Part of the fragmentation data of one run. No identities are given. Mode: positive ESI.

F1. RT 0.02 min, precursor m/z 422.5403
119.0022 = 0.114, 131.0018 = 0.703, 149.0115 = 1.000, 167.0223 = 0.463, 227.9761 = 0.106, 289.9401 = 0.123, 331.9513 = 0.106, 377.0220 = 0.114
393.9690 = 0.101

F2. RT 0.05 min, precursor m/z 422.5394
112.9912 = 0.115, 131.0015 = 0.982, 149.0128 = 1.000, 150.0181 = 0.163, 167.0221 = 0.454, 247.9345 = 0.108, 329.9586 = 0.110

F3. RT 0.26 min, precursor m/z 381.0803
129.0298 = 0.041, 138.0360 = 0.039, 156.0359 = 0.092, 165.0412 = 0.054, 171.0423 = 0.080, 184.0524 = 0.031, 193.0566 = 0.081, 194.0726 = 0.070
201.0533 = 0.101, 202.0610 = 1.000, 203.0562 = 0.057, 205.0688 = 0.039, 223.0687 = 0.036, 239.0443 = 0.036, 265.0786 = 0.038, 381.0803 = 0.219

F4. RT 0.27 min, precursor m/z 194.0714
85.0270 = 0.117, 101.0075 = 0.375, 103.0317 = 0.094, 111.0286 = 0.121, 112.0347 = 0.125, 113.0066 = 0.127, 119.0181 = 1.000, 120.0192 = 0.127
121.0221 = 0.115, 127.0229 = 0.121, 131.0186 = 0.267, 133.0349 = 0.264, 135.0333 = 0.109, 137.0291 = 0.272, 138.0314 = 0.091, 139.0240 = 0.227
143.0190 = 0.325, 144.0230 = 0.089, 145.0347 = 0.268, 149.0304 = 0.145, 151.0437 = 0.108, 157.0347 = 0.600, 161.0296 = 0.454, 163.0464 = 0.156
173.0317 = 0.194, 175.0443 = 0.479, 176.0465 = 0.147, 187.0454 = 0.090

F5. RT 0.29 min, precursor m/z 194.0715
96.0237 = 0.140, 101.0080 = 0.591, 103.0054 = 0.126, 103.0306 = 0.163, 111.0283 = 0.130, 113.0089 = 0.138, 115.0242 = 0.258, 119.0180 = 1.000
120.0224 = 0.131, 121.0165 = 0.238, 121.0391 = 0.159, 127.0250 = 0.161, 131.0189 = 0.363, 133.0341 = 0.433, 137.0286 = 0.356, 139.0242 = 0.326
143.0185 = 0.452, 145.0340 = 0.343, 149.0295 = 0.249, 155.0203 = 0.129, 157.0349 = 0.843, 158.0380 = 0.124, 161.0300 = 0.540, 163.0432 = 0.143
169.0349 = 0.121, 173.0300 = 0.228, 175.0453 = 0.549, 187.0468 = 0.217

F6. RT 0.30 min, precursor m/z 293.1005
98.9741 = 0.074, 111.0192 = 0.068, 119.0173 = 0.044, 120.0252 = 0.175, 128.0231 = 0.040, 129.0307 = 0.343, 132.0251 = 0.039, 134.0217 = 0.049
138.0360 = 0.219, 141.0311 = 0.082, 147.0307 = 0.087, 148.0394 = 0.043, 150.0366 = 0.107, 156.0369 = 0.280, 157.0438 = 0.049, 161.0130 = 0.037
162.0363 = 0.062, 163.0446 = 0.048, 165.0417 = 0.102, 171.0417 = 0.176, 184.0511 = 0.042, 193.0552 = 0.155, 201.0526 = 0.041, 202.0608 = 1.000
203.0612 = 0.038, 221.0335 = 0.054, 239.0451 = 0.144, 257.0549 = 0.051

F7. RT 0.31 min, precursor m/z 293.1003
98.9748 = 0.076, 111.0196 = 0.071, 116.9846 = 0.049, 119.0165 = 0.050, 120.0257 = 0.172, 126.0251 = 0.041, 128.0229 = 0.041, 129.0305 = 0.336
134.0238 = 0.054, 138.0357 = 0.231, 141.0312 = 0.080, 143.0285 = 0.040, 147.0318 = 0.074, 150.0371 = 0.105, 156.0368 = 0.309, 157.0434 = 0.047
161.0123 = 0.049, 162.0365 = 0.068, 163.0462 = 0.044, 165.0417 = 0.120, 171.0419 = 0.169, 184.0515 = 0.037, 193.0552 = 0.193, 201.0525 = 0.053
202.0604 = 1.000, 221.0341 = 0.056, 239.0444 = 0.187, 257.0567 = 0.079

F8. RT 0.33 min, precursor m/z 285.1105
101.0070 = 0.068, 111.0268 = 0.183, 121.0340 = 0.065, 124.0388 = 0.077, 125.0441 = 0.069, 126.0328 = 0.108, 129.0314 = 0.141, 133.0396 = 0.103
139.0404 = 0.093, 142.0473 = 0.081, 148.0484 = 0.275, 156.0647 = 0.114, 157.0347 = 0.155, 157.0529 = 0.113, 161.0298 = 0.121, 163.0511 = 0.144
175.0469 = 0.108, 176.0524 = 0.067, 185.0651 = 0.207, 186.0664 = 0.066, 193.0604 = 0.074, 194.0718 = 1.000, 195.0694 = 0.152, 202.0599 = 0.071
205.0578 = 0.102, 223.0674 = 0.297, 241.0785 = 0.140, 265.0777 = 0.068

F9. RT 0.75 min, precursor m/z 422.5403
131.0029 = 0.687, 149.0128 = 1.000, 167.0225 = 0.560, 321.0888 = 0.256

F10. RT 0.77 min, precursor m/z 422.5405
98.9751 = 0.223, 131.0010 = 0.763, 149.0128 = 1.000, 167.0233 = 0.392, 189.0145 = 0.159

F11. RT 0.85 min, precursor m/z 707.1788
157.0518 = 0.035, 243.0677 = 0.070, 251.0736 = 0.038, 269.0832 = 0.060, 295.0604 = 1.000, 296.0641 = 0.184, 313.0730 = 0.134, 323.0574 = 0.035
341.0665 = 0.030

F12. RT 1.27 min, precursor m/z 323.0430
116.9628 = 0.093, 131.0007 = 0.083, 134.9733 = 0.123, 144.9582 = 0.052, 145.0535 = 0.038, 145.0873 = 0.042, 146.9736 = 0.125, 148.9894 = 0.387
149.0120 = 0.123, 159.0107 = 0.068, 162.9893 = 0.069, 163.0399 = 0.241, 164.9840 = 1.000, 165.9878 = 0.053, 167.0231 = 0.041, 176.9857 = 0.079
177.0209 = 0.158, 182.9971 = 0.044, 187.0045 = 0.067, 195.0270 = 0.041, 199.0069 = 0.046, 203.0370 = 0.049, 205.0161 = 0.163, 206.0192 = 0.040
206.9961 = 0.135, 219.0205 = 0.047, 231.0303 = 0.084, 261.0422 = 0.147

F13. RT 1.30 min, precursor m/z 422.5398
98.9714 = 0.140, 112.9911 = 0.167, 131.0024 = 1.000, 149.0125 = 0.769, 167.0222 = 0.367, 191.0219 = 0.247, 359.0691 = 0.155

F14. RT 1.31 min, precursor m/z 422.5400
112.9914 = 0.163, 131.0018 = 0.621, 149.0115 = 1.000, 167.0222 = 0.178, 173.0103 = 0.120, 237.0301 = 0.115

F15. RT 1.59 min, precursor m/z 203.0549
93.0197 = 0.191, 98.9757 = 0.055, 99.0184 = 0.127, 103.0214 = 0.051, 110.9735 = 0.078, 112.0283 = 0.197, 117.0186 = 0.207, 119.0484 = 0.051
121.0317 = 0.062, 123.0202 = 0.065, 123.0442 = 1.000, 124.0282 = 0.048, 124.0497 = 0.073, 127.0232 = 0.049, 128.9841 = 0.055, 129.0214 = 0.048
131.0012 = 0.286, 136.0278 = 0.149, 137.0602 = 0.113, 146.9975 = 0.094, 147.0440 = 0.069, 149.0129 = 0.332, 167.0218 = 0.167, 185.0164 = 0.046
193.0006 = 0.118, 197.0108 = 0.064

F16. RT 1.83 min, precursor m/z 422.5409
123.0792 = 0.138, 131.0010 = 0.719, 149.0117 = 1.000, 167.0238 = 0.652, 227.0752 = 0.176, 249.0692 = 0.167, 265.9980 = 0.124, 289.9503 = 0.148
331.9525 = 0.135, 393.9686 = 0.159

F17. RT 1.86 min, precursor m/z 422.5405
131.0021 = 0.795, 147.0458 = 0.183, 149.0123 = 1.000, 167.0238 = 0.439, 171.0024 = 0.138, 249.0712 = 0.200

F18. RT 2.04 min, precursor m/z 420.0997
112.9888 = 0.052, 116.9835 = 0.054, 130.9999 = 0.164, 135.0448 = 0.133, 145.0284 = 0.138, 149.0118 = 0.254, 163.0390 = 1.000, 164.0421 = 0.088
167.0222 = 0.141, 203.0236 = 0.049, 207.0184 = 0.055, 231.0126 = 0.059, 273.0285 = 0.135, 274.0357 = 0.053, 323.0481 = 0.055, 405.0721 = 0.071
411.0595 = 0.143

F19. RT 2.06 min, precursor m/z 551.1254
163.0393 = 1.000, 164.0416 = 0.092, 273.0273 = 0.062, 303.0701 = 0.049, 393.0584 = 0.050, 411.0596 = 0.098, 429.0709 = 0.123, 540.0066 = 0.041

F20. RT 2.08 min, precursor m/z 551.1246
145.0285 = 0.038, 163.0392 = 1.000, 164.0444 = 0.105, 231.0183 = 0.043, 273.0292 = 0.068, 329.0553 = 0.059, 393.0451 = 0.049, 405.0704 = 0.036
411.0603 = 0.050, 429.0733 = 0.086

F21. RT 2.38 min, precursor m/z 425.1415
98.9738 = 0.118, 112.9927 = 0.159, 116.9846 = 0.102, 131.0010 = 0.568, 147.0442 = 0.099, 149.0142 = 0.702, 161.0971 = 0.129, 167.0236 = 0.259
169.0258 = 0.086, 171.0008 = 0.090, 235.0596 = 0.086, 293.0969 = 0.091, 425.1423 = 1.000

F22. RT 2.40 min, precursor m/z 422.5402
112.9894 = 0.094, 131.0013 = 1.000, 137.0958 = 0.099, 147.0429 = 0.102, 149.0123 = 0.818, 165.0900 = 0.127, 167.0227 = 0.511, 185.0371 = 0.084
223.0505 = 0.115, 224.0408 = 0.089, 235.0602 = 0.132, 309.0778 = 0.121, 331.9569 = 0.099, 393.9665 = 0.124

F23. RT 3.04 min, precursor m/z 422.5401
98.9721 = 0.199, 112.9904 = 0.257, 131.0001 = 1.000, 149.0125 = 0.983, 150.0192 = 0.185, 167.0236 = 0.698, 231.0196 = 0.237, 237.0293 = 0.201

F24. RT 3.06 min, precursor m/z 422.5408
131.0014 = 1.000, 141.0184 = 0.220, 141.0916 = 0.450, 149.0115 = 0.876, 158.9970 = 0.196, 167.0253 = 0.503, 202.1089 = 0.678, 215.1276 = 0.259
231.0231 = 0.249, 249.0264 = 0.184, 337.0735 = 0.453, 393.9767 = 0.220

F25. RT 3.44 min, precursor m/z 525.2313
209.1572 = 0.032, 525.2316 = 1.000

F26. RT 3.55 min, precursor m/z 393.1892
124.0852 = 0.059, 145.0471 = 0.074, 161.0467 = 0.093, 162.0532 = 0.094, 199.0523 = 0.057, 202.1098 = 0.084, 204.0659 = 0.071, 205.0705 = 0.051
393.1901 = 1.000

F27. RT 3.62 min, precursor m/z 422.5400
98.9749 = 0.172, 131.0000 = 0.740, 149.0117 = 1.000, 167.0236 = 0.521, 202.1035 = 0.158, 237.0814 = 0.117, 289.9437 = 0.106, 393.9755 = 0.160

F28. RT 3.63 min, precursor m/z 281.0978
97.0248 = 0.113, 98.9744 = 0.121, 107.0480 = 1.000, 108.0469 = 0.092, 110.9736 = 0.127, 127.0383 = 0.100, 158.9981 = 0.106, 164.9870 = 0.131
169.0503 = 0.170, 175.0359 = 0.083, 182.9947 = 0.085, 201.0103 = 0.091, 202.1074 = 0.225, 206.9975 = 0.307, 219.0209 = 0.149, 225.0079 = 0.646
226.0104 = 0.096, 237.0343 = 0.155, 243.0178 = 0.801, 261.0291 = 0.423

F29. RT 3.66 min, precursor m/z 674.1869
85.0256 = 0.157, 97.0266 = 0.126, 107.0498 = 0.068, 109.0281 = 0.046, 127.0402 = 0.269, 145.0483 = 0.191, 169.0480 = 0.049, 238.0507 = 0.189
247.0555 = 0.345, 275.0934 = 0.257, 276.0925 = 0.052, 294.0676 = 0.045, 313.0411 = 0.144, 331.0493 = 1.000, 332.0549 = 0.148, 349.0616 = 0.838
350.0649 = 0.203, 373.0549 = 0.088, 375.0935 = 0.198, 391.0699 = 0.086, 433.0835 = 0.065, 456.1177 = 0.174, 475.0929 = 0.788, 476.0984 = 0.227
477.1007 = 0.089, 491.0616 = 0.046, 587.1238 = 0.342, 588.1265 = 0.134

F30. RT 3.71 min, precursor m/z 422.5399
98.9747 = 0.159, 112.9902 = 0.181, 131.0006 = 0.746, 145.0475 = 0.096, 149.0126 = 1.000, 167.0209 = 0.350, 202.1082 = 0.107, 273.0641 = 0.129
289.9417 = 0.103, 373.9645 = 0.092, 413.9800 = 0.136, 415.9727 = 0.098

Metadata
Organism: Malus domestica
MS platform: maXis
Sample: material: apple cider; strain: Fuji
MassIVE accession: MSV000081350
